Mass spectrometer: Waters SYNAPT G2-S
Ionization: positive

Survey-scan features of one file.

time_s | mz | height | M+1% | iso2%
319 | 489.313 | 5.8e2 | - | -
320 | 606.365 | 8.7e2 | - | -
320 | 363.309 | 5.5e2 | - | -
320 | 353.219 | 4.9e2 | - | -
321 | 754.237 | 1.1e3 | - | -
321 | 276.267 | 7.3e2 | - | -
322 | 259.281 | 5.4e2 | - | -
322 | 388.391 | 5.0e2 | - | -
322 | 351.098 | 4.7e2 | - | -
323 | 319.089 | 5.4e2 | - | -
323 | 692.401 | 4.4e2 | - | -
324 | 400.251 | 5.7e2 | - | -
324 | 848.510 | 5.3e2 | - | -
324 | 399.357 | 5.1e2 | - | -
326 | 349.181 | 9.2e2 | - | -
326 | 389.251 | 4.7e2 | - | -
327 | 672.404 | 7.6e2 | - | -
327 | 562.340 | 5.8e2 | - | -
327 | 402.096 | 5.0e2 | - | -
328 | 648.376 | 5.6e2 | - | -
329 | 118.086 | 4.6e3 | - | -
329 | 383.249 | 7.0e2 | - | -
329 | 443.232 | 5.8e2 | - | -
330 | 139.050 | 1.6e3 | - | -
330 | 371.226 | 1.0e3 | - | -
330 | 379.135 | 6.1e2 | - | -
330 | 202.180 | 5.8e2 | - | -
331 | 415.250 | 5.7e2 | - | -
332 | 217.154 | 1.7e3 | - | -
332 | 650.390 | 8.6e2 | - | -
332 | 264.231 | 5.7e2 | - | -
333 | 318.105 | 8.6e2 | - | -
333 | 130.086 | 5.2e2 | - | -
334 | 272.136 | 1.6e3 | - | -
334 | 335.339 | 4.2e2 | - | -
335 | 234.181 | 6.6e3 | 16 | -
335 | 371.228 | 5.9e2 | - | -
335 | 437.205 | 5.5e2 | - | -
337 | 672.407 | 8.1e2 | - | -
339 | 239.147 | 5.8e2 | - | -
340 | 382.253 | 1.6e3 | - | -
340 | 310.213 | 7.4e2 | - | -
340 | 694.416 | 7.3e2 | - | -
340 | 180.904 | 5.9e2 | - | -
341 | 178.122 | 9.1e2 | - | -
344 | 276.268 | 8.0e2 | - | -
347 | 150.112 | 9.4e3 | - | -
347 | 584.354 | 7.0e2 | - | -
348 | 176.875 | 8.1e2 | - | -
350 | 217.104 | 9.1e2 | - | -
350 | 124.024 | 7.7e2 | - | -
351 | 1133.161 | 9.0e2 | - | -
354 | 371.226 | 7.2e2 | - | -
355 | 228.090 | 9.8e2 | - | -
356 | 715.158 | 1.2e3 | - | -
366 | 217.105 | 8.9e2 | - | -
368 | 628.379 | 7.5e2 | - | -
371 | 388.252 | 8.7e2 | - | -
373 | 288.252 | 7.8e2 | - | -
374 | 754.239 | 1.9e3 | - | -
376 | 326.377 | 8.7e2 | - | -
376 | 218.186 | 8.0e2 | - | -
378 | 415.252 | 5.8e2 | - | -
382 | 584.351 | 8.3e2 | - | -
383 | 458.272 | 5.9e2 | - | -
385 | 133.086 | 7.5e2 | - | -
387 | 476.304 | 1.1e3 | - | -
388 | 162.112 | 1.1e3 | - | -
388 | 229.154 | 6.7e2 | - | -
389 | 151.115 | 2.6e3 | - | -
390 | 383.247 | 6.9e2 | - | -
391 | 175.118 | 5.2e2 | - | -
392 | 301.288 | 5.2e2 | - | -
393 | 327.076 | 6.3e2 | - | -
393 | 429.373 | 4.6e2 | - | -
393 | 177.127 | 4.6e2 | - | -
394 | 520.329 | 1.0e3 | - | -
394 | 320.072 | 6.9e2 | - | -
394 | 379.134 | 5.7e2 | - | -
394 | 648.374 | 5.5e2 | - | -
395 | 276.267 | 8.1e2 | - | -
395 | 158.951 | 4.6e2 | - | -
396 | 258.109 | 8.9e2 | - | -
396 | 625.283 | 6.9e2 | - | -
396 | 652.406 | 5.3e2 | - | -
397 | 562.339 | 5.2e2 | - | -
398 | 694.177 | 1.7e3 | - | -
398 | 564.356 | 7.6e2 | - | -
398 | 268.299 | 5.8e2 | - | -
398 | 233.079 | 4.0e2 | - | -
399 | 400.250 | 4.9e2 | - | -
399 | 157.170 | 4.6e2 | - | -
401 | 669.305 | 7.5e2 | - | -
401 | 716.161 | 4.5e2 | - | -
401 | 241.271 | 4.4e2 | - | -
401 | 236.927 | 3.4e2 | - | -
402 | 457.300 | 9.0e2 | - | -
402 | 347.312 | 6.5e2 | - | -
402 | 165.131 | 5.2e2 | - | -
403 | 760.451 | 2.3e3 | - | -
403 | 459.273 | 5.7e2 | - | -
403 | 284.330 | 5.2e2 | - | -
403 | 353.220 | 4.6e2 | - | -
404 | 224.127 | 6.8e2 | - | -
404 | 322.236 | 4.8e2 | - | -
404 | 188.175 | 4.3e2 | - | -
405 | 628.377 | 8.5e2 | - | -
405 | 540.326 | 6.3e2 | - | -
405 | 393.206 | 4.6e2 | - | -
407 | 264.231 | 7.1e2 | - | -
407 | 312.251 | 6.2e2 | - | -
407 | 499.104 | 4.5e2 | - | -
408 | 182.190 | 7.3e2 | - | -
408 | 519.174 | 6.0e2 | - | -
408 | 675.196 | 5.6e2 | - | -
408 | 734.124 | 5.5e2 | - | -
409 | 629.309 | 5.7e2 | - | -
409 | 326.230 | 5.3e2 | - | -
409 | 349.327 | 5.0e2 | - | -
410 | 584.353 | 7.3e2 | - | -
410 | 556.437 | 7.0e2 | - | -
410 | 523.299 | 5.1e2 | - | -
410 | 766.260 | 4.2e2 | - | -
411 | 351.097 | 5.3e2 | - | -
411 | 248.235 | 4.5e2 | - | -
411 | 466.233 | 4.5e2 | - | -
411 | 537.228 | 4.1e2 | - | -
412 | 233.078 | 6.8e2 | - | -
412 | 147.091 | 5.9e2 | - | -
412 | 650.891 | 3.8e2 | - | -
413 | 328.319 | 5.5e2 | - | -
413 | 437.230 | 4.8e2 | - | -
414 | 734.136 | 1.2e3 | - | -
414 | 608.381 | 7.3e2 | - | -
414 | 400.250 | 6.2e2 | - | -
414 | 273.260 | 5.8e2 | - | -
414 | 119.089 | 4.2e2 | - | -
415 | 239.148 | 7.6e2 | - | -
415 | 581.251 | 5.7e2 | - | -
415 | 241.234 | 4.8e2 | - | -
416 | 512.412 | 6.4e2 | - | -
416 | 738.442 | 4.8e2 | - | -
418 | 379.134 | 6.8e2 | - | -
418 | 562.336 | 6.6e2 | - | -
418 | 338.243 | 6.4e2 | - | -
418 | 344.226 | 6.4e2 | - | -
418 | 307.244 | 5.8e2 | - | -
418 | 344.297 | 5.2e2 | - | -
418 | 533.339 | 5.0e2 | - | -
419 | 437.204 | 8.2e2 | - | -
419 | 564.355 | 7.2e2 | - | -
419 | 393.206 | 5.3e2 | - | -
419 | 178.142 | 4.3e2 | - | -
419 | 376.098 | 3.5e2 | - | -
421 | 127.072 | 5.0e2 | - | -
421 | 517.168 | 4.9e2 | - | -
421 | 673.337 | 4.4e2 | - | -
422 | 256.888 | 5.4e2 | - | -
423 | 269.185 | 4.7e2 | - | -
423 | 428.280 | 4.4e2 | - | -
423 | 519.265 | 4.2e2 | - | -
424 | 497.228 | 8.9e2 | - | -
425 | 629.311 | 7.3e2 | - | -
425 | 227.200 | 6.5e2 | - | -
425 | 188.176 | 5.1e2 | - | -
425 | 415.149 | 4.7e2 | - | -
425 | 766.263 | 4.6e2 | - | -
427 | 156.042 | 2.9e3 | - | -
427 | 326.376 | 4.8e2 | - | -
427 | 540.326 | 4.8e2 | - | -
427 | 696.431 | 4.6e2 | - | -
427 | 354.237 | 4.1e2 | - | -
428 | 158.950 | 3.9e2 | - | -
428 | 493.201 | 3.7e2 | - | -
429 | 322.236 | 6.1e2 | - | -
429 | 320.072 | 5.9e2 | - | -
429 | 362.207 | 5.6e2 | - | -
429 | 157.169 | 5.5e2 | - | -
429 | 218.931 | 4.9e2 | - | -
430 | 202.179 | 5.5e2 | - | -
430 | 402.094 | 4.9e2 | - | -
431 | 175.118 | 4.3e2 | - | -
432 | 650.390 | 8.7e2 | - | -
432 | 165.131 | 4.2e2 | - | -
433 | 585.284 | 6.9e2 | - | -
433 | 616.830 | 3.9e2 | - | -
433 | 673.334 | 3.9e2 | - | -
434 | 138.055 | 1.1e3 | - | -
434 | 383.248 | 8.1e2 | - | -
434 | 144.032 | 7.6e2 | - | -
434 | 471.283 | 5.7e2 | - | -
435 | 143.036 | 8.5e2 | - | -
435 | 189.158 | 5.9e2 | - | -
435 | 738.440 | 5.4e2 | - | -
435 | 445.287 | 4.9e2 | - | -
435 | 284.257 | 4.6e2 | - | -
435 | 120.011 | 4.5e2 | - | -
435 | 364.319 | 3.7e2 | - | -
436 | 161.980 | 1.1e3 | - | -
436 | 437.230 | 4.9e2 | - | -
436 | 233.078 | 4.8e2 | - | -
437 | 584.351 | 9.0e2 | - | -
437 | 410.283 | 7.8e2 | - | -
437 | 319.281 | 4.7e2 | - | -
438 | 713.329 | 4.0e2 | - | -
439 | 119.019 | 7.9e2 | - | -
439 | 604.350 | 6.4e2 | - | -
439 | 180.975 | 4.9e2 | - | -
439 | 475.149 | 4.3e2 | - | -
441 | 160.045 | 1.2e3 | - | -
441 | 351.191 | 1.1e3 | - | -
441 | 432.277 | 1.0e3 | - | -
441 | 165.051 | 7.1e2 | - | -
441 | 399.355 | 5.3e2 | - | -
441 | 284.256 | 4.5e2 | - | -
441 | 848.508 | 3.7e2 | - | -
442 | 694.417 | 7.7e2 | 53 | -
442 | 179.035 | 6.0e2 | - | -
442 | 241.234 | 5.0e2 | - | -
443 | 164.128 | 4.2e3 | - | -
443 | 415.249 | 6.2e2 | - | -
443 | 312.252 | 6.2e2 | - | -
443 | 177.127 | 5.2e2 | - | -
443 | 503.292 | 5.1e2 | - | -
443 | 430.240 | 4.5e2 | - | -
444 | 371.225 | 9.1e2 | - | -
444 | 362.207 | 5.5e2 | - | -
444 | 347.313 | 5.0e2 | - | -
444 | 227.200 | 4.8e2 | - | -
444 | 516.296 | 4.2e2 | - | -
444 | 137.029 | 4.0e2 | - | -
444 | 402.094 | 3.8e2 | - | -
444 | 627.291 | 3.4e2 | - | -
445 | 493.201 | 6.2e2 | - | -
445 | 581.253 | 5.1e2 | - | -
446 | 179.990 | 1.2e3 | - | -
446 | 533.339 | 5.3e2 | - | -
446 | 126.022 | 4.9e2 | - | -
446 | 364.317 | 3.5e2 | - | -
447 | 142.035 | 4.0e3 | - | -
447 | 124.024 | 2.3e3 | - | -
447 | 606.364 | 8.6e2 | - | -
447 | 273.259 | 7.3e2 | - | -
447 | 487.279 | 6.3e2 | - | -
447 | 147.092 | 6.3e2 | - | -
448 | 497.233 | 9.4e2 | - | -
448 | 520.329 | 9.2e2 | - | -
448 | 466.232 | 5.5e2 | - | -
448 | 628.879 | 5.2e2 | - | -
449 | 156.077 | 4.3e2 | - | -
450 | 430.386 | 5.1e2 | - | -
450 | 189.160 | 4.6e2 | - | -
450 | 920.554 | 3.6e2 | - | -
451 | 125.025 | 4.6e2 | - | -
451 | 165.131 | 3.8e2 | - | -
451 | 153.007 | 3.7e2 | - | -
453 | 541.258 | 8.2e2 | - | -
453 | 716.430 | 7.4e2 | - | -
453 | 562.338 | 6.8e2 | - | -
453 | 606.866 | 6.0e2 | - | -
453 | 218.932 | 5.6e2 | - | -
454 | 402.096 | 5.8e2 | - | -
454 | 673.336 | 5.2e2 | - | -
454 | 459.272 | 5.0e2 | - | -
454 | 400.252 | 4.8e2 | - | -
454 | 268.202 | 3.9e2 | - | -
455 | 172.952 | 9.6e2 | - | -
455 | 349.181 | 6.5e2 | - | -
455 | 157.170 | 5.4e2 | - | -
456 | 121.040 | 2.3e3 | - | -
457 | 134.996 | 1.8e3 | - | -
457 | 669.305 | 5.6e2 | - | -
457 | 540.325 | 5.2e2 | - | -
457 | 362.367 | 4.6e2 | - | -
457 | 458.270 | 4.2e2 | - | -
458 | 650.894 | 5.4e2 | - | -
459 | 497.228 | 8.1e2 | - | -
459 | 353.218 | 6.1e2 | - | -
459 | 269.185 | 5.0e2 | - | -
459 | 294.844 | 5.0e2 | - | -
460 | 400.248 | 5.8e2 | - | -
460 | 176.022 | 4.2e2 | - | -
460 | 326.231 | 4.1e2 | - | -
460 | 322.235 | 3.5e2 | - | -
461 | 136.931 | 2.8e3 | - | -
461 | 154.941 | 1.8e3 | - | -
461 | 158.012 | 1.7e3 | - | -
461 | 560.321 | 6.6e2 | - | -
462 | 140.002 | 2.4e3 | - | -
462 | 383.251 | 5.9e2 | - | -
462 | 272.863 | 5.0e2 | - | -
462 | 475.149 | 4.0e2 | - | -
463 | 177.957 | 1.9e3 | - | -
463 | 234.907 | 1.0e3 | - | -
463 | 252.917 | 5.1e2 | - | -
463 | 516.299 | 3.8e2 | - | -
464 | 256.963 | 7.0e2 | - | -
464 | 326.208 | 6.5e2 | - | -
465 | 760.457 | 4.9e2 | - | -
465 | 556.439 | 4.7e2 | - | -
465 | 363.192 | 4.4e2 | - | -
466 | 256.889 | 8.2e2 | - | -
466 | 119.090 | 7.6e2 | - | -
466 | 738.232 | 4.0e2 | - | -
468 | 116.986 | 2.9e3 | - | -
468 | 388.252 | 9.0e2 | - | -
468 | 519.179 | 4.4e2 | - | -
468 | 713.330 | 4.1e2 | - | -
469 | 195.968 | 1.0e3 | - | -
469 | 459.270 | 4.7e2 | - | -
469 | 328.320 | 4.6e2 | - | -
469 | 350.207 | 4.1e2 | - | -
469 | 445.234 | 4.1e2 | - | -
469 | 437.233 | 3.5e2 | - | -
470 | 628.882 | 5.2e2 | - | -
470 | 301.290 | 5.2e2 | - | -
470 | 717.361 | 3.8e2 | - | -
471 | 217.104 | 1.1e3 | - | -
471 | 584.357 | 6.4e2 | - | -
471 | 471.284 | 5.4e2 | - | -
471 | 400.252 | 5.3e2 | - | -
471 | 229.154 | 5.3e2 | - | -
471 | 389.250 | 5.3e2 | - | -
471 | 540.327 | 4.8e2 | - | -
471 | 294.845 | 3.7e2 | - | -
472 | 650.893 | 5.3e2 | - | -
472 | 716.426 | 4.6e2 | - | -
473 | 445.289 | 5.3e2 | - | -
473 | 438.207 | 4.3e2 | - | -
474 | 503.274 | 5.2e2 | - | -
474 | 259.282 | 3.4e2 | - | -
475 | 365.104 | 4.1e2 | - | -
475 | 364.318 | 4.0e2 | - | -
476 | 383.246 | 7.2e2 | - | -
476 | 466.234 | 5.3e2 | - | -
476 | 672.906 | 5.3e2 | - | -
477 | 628.379 | 8.8e2 | - | -
477 | 696.432 | 4.6e2 | - | -
477 | 430.389 | 3.7e2 | - | -
478 | 545.319 | 4.4e2 | - | -
478 | 365.275 | 4.4e2 | - | -
480 | 310.213 | 8.0e2 | - | -
480 | 692.403 | 4.6e2 | - | -
480 | 363.191 | 3.6e2 | - | -
481 | 760.456 | 5.0e2 | - | -
481 | 189.159 | 4.0e2 | - | -
481 | 487.282 | 3.9e2 | - | -
481 | 694.920 | 3.6e2 | - | -
482 | 648.374 | 1.4e3 | - | -
482 | 415.252 | 4.9e2 | - | -
482 | 179.036 | 4.7e2 | - | -
482 | 475.149 | 4.5e2 | - | -
482 | 537.229 | 3.9e2 | - | -
483 | 132.102 | 1.2e3 | - | -
483 | 338.245 | 4.8e2 | - | -
483 | 560.323 | 4.6e2 | - | -
483 | 347.314 | 4.3e2 | - | -
483 | 455.112 | 3.8e2 | - | -
484 | 273.261 | 6.7e2 | - | -
484 | 119.090 | 4.1e2 | - | -
485 | 104.107 | 7.4e2 | - | -
485 | 151.116 | 5.8e2 | - | -
486 | 489.314 | 5.3e2 | - | -
486 | 556.439 | 4.8e2 | - | -
488 | 158.952 | 1.2e3 | - | -
488 | 457.268 | 8.1e2 | - | -
488 | 606.370 | 6.5e2 | - | -
488 | 363.308 | 6.0e2 | - | -
488 | 269.185 | 4.6e2 | - | -
488 | 241.235 | 4.2e2 | - | -
489 | 362.208 | 5.1e2 | - | -
490 | 157.170 | 4.9e2 | - | -
490 | 438.204 | 3.7e2 | - | -
491 | 753.240 | 7.3e2 | - | -
491 | 581.255 | 4.8e2 | - | -
491 | 399.357 | 3.6e2 | - | -
492 | 177.127 | 5.8e2 | - | -
492 | 393.207 | 5.1e2 | - | -
492 | 403.222 | 4.3e2 | - | -
493 | 326.232 | 5.3e2 | - | -
493 | 652.409 | 4.7e2 | - | -
493 | 284.257 | 3.9e2 | - | -
494 | 733.136 | 1.1e3 | - | -
494 | 365.103 | 3.9e2 | - | -
495 | 328.320 | 4.6e2 | - | -
495 | 301.289 | 4.1e2 | - | -
497 | 179.991 | 5.3e2 | - | -
500 | 175.119 | 6.9e2 | - | -
500 | 475.152 | 4.7e2 | - | -
500 | 713.333 | 4.5e2 | - | -
500 | 471.285 | 4.2e2 | - | -
500 | 354.238 | 3.8e2 | - | -
502 | 716.431 | 5.7e2 | - | -
502 | 347.314 | 3.6e2 | - | -
503 | 344.297 | 5.5e2 | - | -
503 | 400.252 | 5.0e2 | - | -
503 | 455.115 | 4.7e2 | - | -
503 | 556.438 | 4.2e2 | - | -
504 | 233.078 | 5.0e2 | - | -
504 | 560.327 | 4.8e2 | - | -
